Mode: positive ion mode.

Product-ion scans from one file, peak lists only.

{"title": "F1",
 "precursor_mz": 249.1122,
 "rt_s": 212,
 "msms": [[249.1121, 100]]}

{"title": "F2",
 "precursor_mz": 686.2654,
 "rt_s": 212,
 "msms": [[686.2654, 100]]}

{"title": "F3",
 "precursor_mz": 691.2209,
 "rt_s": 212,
 "msms": [[691.2208, 100]]}

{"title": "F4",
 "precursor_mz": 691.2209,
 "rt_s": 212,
 "msms": [[51.9629, 46], [96.9436, 100], [101.0402, 48], [108.9059, 46], [174.9510, 61], [231.9563, 46], [241.2958, 47], [562.0042, 52], [604.0123, 61], [612.1459, 49], [691.2142, 74]]}

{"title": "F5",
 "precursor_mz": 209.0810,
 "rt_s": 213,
 "msms": [[208.0741, 1], [209.0813, 100]]}

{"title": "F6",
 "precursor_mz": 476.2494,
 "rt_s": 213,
 "msms": [[476.2502, 100]]}

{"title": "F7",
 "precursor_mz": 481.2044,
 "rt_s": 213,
 "msms": [[481.2047, 100]]}

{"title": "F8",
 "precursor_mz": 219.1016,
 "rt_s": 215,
 "msms": [[219.1016, 100]]}

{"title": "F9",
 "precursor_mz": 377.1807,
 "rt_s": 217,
 "msms": [[377.1812, 100]]}

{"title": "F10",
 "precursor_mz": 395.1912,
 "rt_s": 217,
 "msms": [[395.1917, 100]]}

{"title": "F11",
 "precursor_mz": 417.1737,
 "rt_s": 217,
 "msms": [[417.1737, 100]]}

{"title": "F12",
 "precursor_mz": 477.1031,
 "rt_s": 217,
 "msms": [[477.1036, 100]]}

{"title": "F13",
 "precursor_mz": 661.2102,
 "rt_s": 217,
 "msms": [[661.2104, 100]]}

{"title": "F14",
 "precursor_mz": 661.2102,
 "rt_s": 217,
 "msms": [[50.8960, 14], [54.2502, 14], [72.4560, 33], [72.4594, 19], [96.9439, 100], [102.5745, 14], [109.1945, 17], [165.4393, 15], [255.2085, 16]]}

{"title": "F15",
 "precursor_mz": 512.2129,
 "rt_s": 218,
 "msms": [[512.2122, 100]]}

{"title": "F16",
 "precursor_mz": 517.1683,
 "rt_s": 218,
 "msms": [[517.1676, 100]]}

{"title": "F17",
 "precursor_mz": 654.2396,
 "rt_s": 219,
 "msms": [[654.2401, 100]]}

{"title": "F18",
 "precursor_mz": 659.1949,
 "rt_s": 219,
 "msms": [[659.1951, 100]]}

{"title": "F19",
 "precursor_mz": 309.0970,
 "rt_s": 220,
 "msms": [[309.0967, 100]]}

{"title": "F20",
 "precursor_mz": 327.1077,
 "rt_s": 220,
 "msms": [[327.1081, 100]]}

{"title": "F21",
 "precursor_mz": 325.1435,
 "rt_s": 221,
 "msms": [[325.1436, 100]]}

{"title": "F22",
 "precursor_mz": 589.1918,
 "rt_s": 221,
 "msms": [[589.1918, 100]]}

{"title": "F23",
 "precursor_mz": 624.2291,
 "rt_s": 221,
 "msms": [[622.2332, 1], [624.2292, 100]]}

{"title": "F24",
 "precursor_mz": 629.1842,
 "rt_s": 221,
 "msms": [[627.1895, 3], [629.1841, 100]]}

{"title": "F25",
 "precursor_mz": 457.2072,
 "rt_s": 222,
 "msms": [[457.2075, 100]]}

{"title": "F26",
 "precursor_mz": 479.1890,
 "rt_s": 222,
 "msms": [[479.1893, 100]]}

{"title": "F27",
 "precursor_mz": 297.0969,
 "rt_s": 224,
 "msms": [[297.0969, 100]]}

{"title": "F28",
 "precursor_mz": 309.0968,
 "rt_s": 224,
 "msms": [[309.0967, 100]]}

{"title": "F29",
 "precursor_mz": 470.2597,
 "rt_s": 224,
 "msms": [[470.2597, 100]]}

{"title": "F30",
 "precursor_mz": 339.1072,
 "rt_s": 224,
 "msms": [[339.1071, 100]]}

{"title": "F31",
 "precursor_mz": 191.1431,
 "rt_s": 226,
 "msms": [[191.1430, 100]]}

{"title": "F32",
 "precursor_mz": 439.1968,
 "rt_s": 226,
 "msms": [[439.1968, 100]]}

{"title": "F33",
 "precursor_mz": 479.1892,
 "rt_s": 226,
 "msms": [[479.1890, 100]]}

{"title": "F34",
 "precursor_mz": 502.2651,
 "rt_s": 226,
 "msms": [[502.2648, 100]]}

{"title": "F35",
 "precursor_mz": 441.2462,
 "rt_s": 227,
 "msms": [[440.2495, 1], [441.2462, 100]]}

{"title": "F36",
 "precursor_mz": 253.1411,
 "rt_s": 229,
 "msms": [[253.1412, 100]]}

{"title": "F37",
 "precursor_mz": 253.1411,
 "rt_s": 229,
 "msms": [[67.3604, 3], [71.3315, 3], [74.2730, 3], [89.5237, 3], [96.9413, 3], [98.3805, 3], [136.0656, 3], [146.7551, 3], [197.2646, 3], [253.1411, 100]]}

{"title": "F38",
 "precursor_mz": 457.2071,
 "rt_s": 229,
 "msms": [[457.2077, 100]]}

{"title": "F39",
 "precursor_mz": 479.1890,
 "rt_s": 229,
 "msms": [[479.1895, 100]]}

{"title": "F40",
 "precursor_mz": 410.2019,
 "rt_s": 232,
 "msms": [[410.2018, 100]]}

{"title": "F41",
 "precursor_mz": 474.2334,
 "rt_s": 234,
 "msms": [[474.2330, 100]]}

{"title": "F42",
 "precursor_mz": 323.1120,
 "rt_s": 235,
 "msms": [[323.1120, 100]]}

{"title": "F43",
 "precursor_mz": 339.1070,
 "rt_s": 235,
 "msms": [[335.1129, 2], [339.1070, 100]]}

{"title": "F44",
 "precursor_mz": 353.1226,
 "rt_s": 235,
 "msms": [[353.1227, 100]]}

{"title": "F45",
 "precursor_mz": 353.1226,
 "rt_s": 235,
 "msms": [[96.9385, 13], [96.9453, 35], [119.0495, 17], [142.1206, 7], [147.0433, 15], [175.0388, 44], [207.0646, 100], [215.9727, 6], [235.7443, 7], [353.1225, 20]]}

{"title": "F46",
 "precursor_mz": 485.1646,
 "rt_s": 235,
 "msms": [[485.1645, 100]]}

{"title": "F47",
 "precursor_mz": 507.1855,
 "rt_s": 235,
 "msms": [[507.1856, 100]]}

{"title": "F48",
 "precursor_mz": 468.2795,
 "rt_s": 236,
 "msms": [[468.2796, 100]]}

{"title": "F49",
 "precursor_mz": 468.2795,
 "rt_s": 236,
 "msms": [[55.0729, 19], [72.4813, 25], [72.4850, 38], [96.9447, 100], [98.2190, 18], [211.3951, 15]]}

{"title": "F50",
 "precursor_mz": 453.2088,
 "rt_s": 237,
 "msms": [[453.2092, 100]]}

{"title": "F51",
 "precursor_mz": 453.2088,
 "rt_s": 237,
 "msms": [[91.0234, 5], [96.9430, 9], [203.0872, 6], [203.1032, 33], [256.8409, 6], [264.9674, 5], [273.1447, 12], [291.1548, 83], [453.2069, 100]]}

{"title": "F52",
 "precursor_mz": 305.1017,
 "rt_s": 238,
 "msms": [[305.1017, 100]]}

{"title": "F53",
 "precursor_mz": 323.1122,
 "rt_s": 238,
 "msms": [[323.1122, 100]]}

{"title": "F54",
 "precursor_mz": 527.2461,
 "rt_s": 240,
 "msms": [[527.2463, 100]]}

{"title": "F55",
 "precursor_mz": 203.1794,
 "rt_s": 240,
 "msms": [[203.1794, 100]]}

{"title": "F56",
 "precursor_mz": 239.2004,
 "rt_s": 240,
 "msms": [[239.2005, 100]]}

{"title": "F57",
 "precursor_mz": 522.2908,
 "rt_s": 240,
 "msms": [[522.2908, 100]]}

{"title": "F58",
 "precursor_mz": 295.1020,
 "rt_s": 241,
 "msms": [[295.1022, 100]]}

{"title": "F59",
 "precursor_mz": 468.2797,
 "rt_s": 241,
 "msms": [[468.2800, 100]]}

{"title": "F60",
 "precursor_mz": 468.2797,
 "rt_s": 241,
 "msms": [[55.0690, 21], [96.9407, 100], [96.9475, 49], [455.8790, 21]]}

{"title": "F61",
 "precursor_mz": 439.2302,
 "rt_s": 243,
 "msms": [[54.9336, 5], [96.9428, 10], [188.0927, 5], [313.8434, 6], [428.1158, 5], [439.2302, 100]]}

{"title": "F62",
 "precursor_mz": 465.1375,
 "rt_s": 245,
 "msms": [[465.1373, 100]]}

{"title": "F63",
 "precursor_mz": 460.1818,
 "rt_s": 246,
 "msms": [[460.1818, 100]]}

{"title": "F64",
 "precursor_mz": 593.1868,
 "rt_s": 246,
 "msms": [[593.1870, 100]]}

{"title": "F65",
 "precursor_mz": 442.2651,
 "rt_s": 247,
 "msms": [[442.2650, 100]]}

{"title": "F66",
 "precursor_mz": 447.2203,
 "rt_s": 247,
 "msms": [[447.2203, 100]]}

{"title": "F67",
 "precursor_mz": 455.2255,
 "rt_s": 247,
 "msms": [[455.2255, 100]]}

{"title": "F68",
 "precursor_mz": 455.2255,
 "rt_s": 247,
 "msms": [[96.9395, 13], [96.9463, 22], [126.1034, 5], [136.1635, 5], [293.1733, 6], [402.8055, 6], [419.3063, 6], [455.2250, 100]]}

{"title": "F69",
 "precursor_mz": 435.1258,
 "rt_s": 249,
 "msms": [[435.1251, 100]]}

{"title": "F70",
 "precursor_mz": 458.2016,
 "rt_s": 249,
 "msms": [[458.2009, 100]]}

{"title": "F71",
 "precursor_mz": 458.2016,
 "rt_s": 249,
 "msms": [[95.9532, 31], [96.9437, 100], [124.0203, 29], [173.1732, 35], [350.1906, 30]]}

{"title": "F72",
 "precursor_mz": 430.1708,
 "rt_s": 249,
 "msms": [[430.1707, 100]]}

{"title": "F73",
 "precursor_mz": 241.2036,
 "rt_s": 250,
 "msms": [[241.2037, 100]]}

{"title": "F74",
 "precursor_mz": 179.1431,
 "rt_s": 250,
 "msms": [[175.1483, 4], [179.1431, 100]]}

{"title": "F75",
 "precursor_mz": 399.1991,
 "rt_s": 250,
 "msms": [[399.1991, 100]]}

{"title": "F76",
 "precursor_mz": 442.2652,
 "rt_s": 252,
 "msms": [[442.2652, 100]]}

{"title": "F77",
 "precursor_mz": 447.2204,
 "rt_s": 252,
 "msms": [[447.2208, 100]]}

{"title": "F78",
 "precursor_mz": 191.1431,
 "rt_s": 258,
 "msms": [[191.1432, 100]]}

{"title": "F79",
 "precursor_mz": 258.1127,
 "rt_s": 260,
 "msms": [[257.1065, 1], [258.1129, 100]]}

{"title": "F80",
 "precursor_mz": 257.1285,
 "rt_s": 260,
 "msms": [[257.1284, 100]]}

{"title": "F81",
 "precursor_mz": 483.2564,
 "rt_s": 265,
 "msms": [[483.2563, 100]]}

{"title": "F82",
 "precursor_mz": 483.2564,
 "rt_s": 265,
 "msms": [[96.9433, 24], [243.0470, 13], [358.3764, 12], [483.2554, 100]]}

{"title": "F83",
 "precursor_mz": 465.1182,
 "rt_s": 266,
 "msms": [[465.1185, 100]]}

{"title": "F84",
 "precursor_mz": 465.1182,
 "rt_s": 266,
 "msms": [[96.9419, 18], [432.0818, 33], [435.1081, 22], [447.1049, 64], [465.1173, 100]]}

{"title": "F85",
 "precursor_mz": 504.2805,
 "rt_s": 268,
 "msms": [[504.2808, 100]]}

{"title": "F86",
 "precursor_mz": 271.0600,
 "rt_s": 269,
 "msms": [[271.0600, 100]]}

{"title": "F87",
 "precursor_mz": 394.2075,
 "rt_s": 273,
 "msms": [[394.2076, 100]]}

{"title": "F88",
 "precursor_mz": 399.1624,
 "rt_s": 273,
 "msms": [[399.1623, 100]]}

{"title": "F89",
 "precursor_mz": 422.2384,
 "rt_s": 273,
 "msms": [[422.2383, 100]]}

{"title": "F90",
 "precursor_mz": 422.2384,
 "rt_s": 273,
 "msms": [[58.5528, 49], [96.9444, 100], [100.1624, 53], [100.2206, 53], [136.8666, 53], [146.4314, 60], [166.7390, 57], [370.1295, 51]]}

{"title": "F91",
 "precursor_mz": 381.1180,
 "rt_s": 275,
 "msms": [[381.1179, 100]]}
